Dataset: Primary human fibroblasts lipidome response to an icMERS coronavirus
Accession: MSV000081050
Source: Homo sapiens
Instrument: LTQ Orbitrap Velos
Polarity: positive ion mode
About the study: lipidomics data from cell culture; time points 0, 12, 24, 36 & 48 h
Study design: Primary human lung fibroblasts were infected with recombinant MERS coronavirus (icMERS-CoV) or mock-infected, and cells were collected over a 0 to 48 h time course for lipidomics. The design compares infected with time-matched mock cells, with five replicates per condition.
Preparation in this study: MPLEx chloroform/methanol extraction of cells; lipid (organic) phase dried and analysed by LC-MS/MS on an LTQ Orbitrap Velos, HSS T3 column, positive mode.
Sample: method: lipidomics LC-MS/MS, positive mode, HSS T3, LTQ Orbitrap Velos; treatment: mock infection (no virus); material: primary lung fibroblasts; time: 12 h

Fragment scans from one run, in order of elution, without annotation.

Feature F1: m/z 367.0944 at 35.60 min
123.105 13
137.169 10
181.197 10
265.212 8
291.302 10
309.045 90
311.375 7
337.227 9
340.104 21
349.407 100

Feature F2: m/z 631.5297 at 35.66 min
431.336 3
432.340 8
433.343 6
476.403 7
477.406 4
518.400 14
519.403 18
544.467 2
545.469 5
631.529 100

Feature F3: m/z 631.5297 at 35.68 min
432.385 19
433.455 12
476.481 10
477.548 6
489.547 7
517.525 7
518.495 62
519.482 100
544.651 7
545.539 16

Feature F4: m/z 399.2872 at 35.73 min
101.061 6
111.045 6
128.953 12
143.010 7
191.122 4
197.023 6
199.073 22
353.359 5
381.319 6
399.288 100

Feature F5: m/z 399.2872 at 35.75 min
199.075 10
255.206 13
273.303 7
296.359 5
299.228 100
353.404 5
381.416 29
382.448 8

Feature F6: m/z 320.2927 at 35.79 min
169.093 19
203.217 16
262.110 32
263.001 19
264.250 17
290.022 43
301.674 46
302.313 64
303.227 53
320.297 100

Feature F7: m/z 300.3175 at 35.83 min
199.078 26
217.053 24
230.178 25
231.084 17
244.256 24
255.206 13
272.150 30
274.180 16
282.354 100
283.350 82

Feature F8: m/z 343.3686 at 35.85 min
182.951 22
233.154 40
240.246 100
257.298 23
287.309 31
288.104 20
299.101 25
301.178 49
325.267 94
326.195 24

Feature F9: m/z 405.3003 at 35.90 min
98.997 36
127.061 34
140.981 46
149.063 31
247.157 88
261.213 46
275.193 47
289.113 72
307.350 33
387.422 100

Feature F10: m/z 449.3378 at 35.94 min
279.201 7
389.232 19
391.305 24
403.451 8
404.361 12
405.296 6
419.387 10
431.517 100
432.469 9
433.247 7

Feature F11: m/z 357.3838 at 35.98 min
189.138 16
257.087 20
261.293 13
269.186 16
273.001 24
287.265 17
301.344 16
315.272 19
339.278 32
340.370 100

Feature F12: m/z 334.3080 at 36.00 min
137.111 20
201.208 21
246.005 25
260.057 37
274.242 17
276.148 29
298.253 48
307.071 19
316.270 100
320.334 18
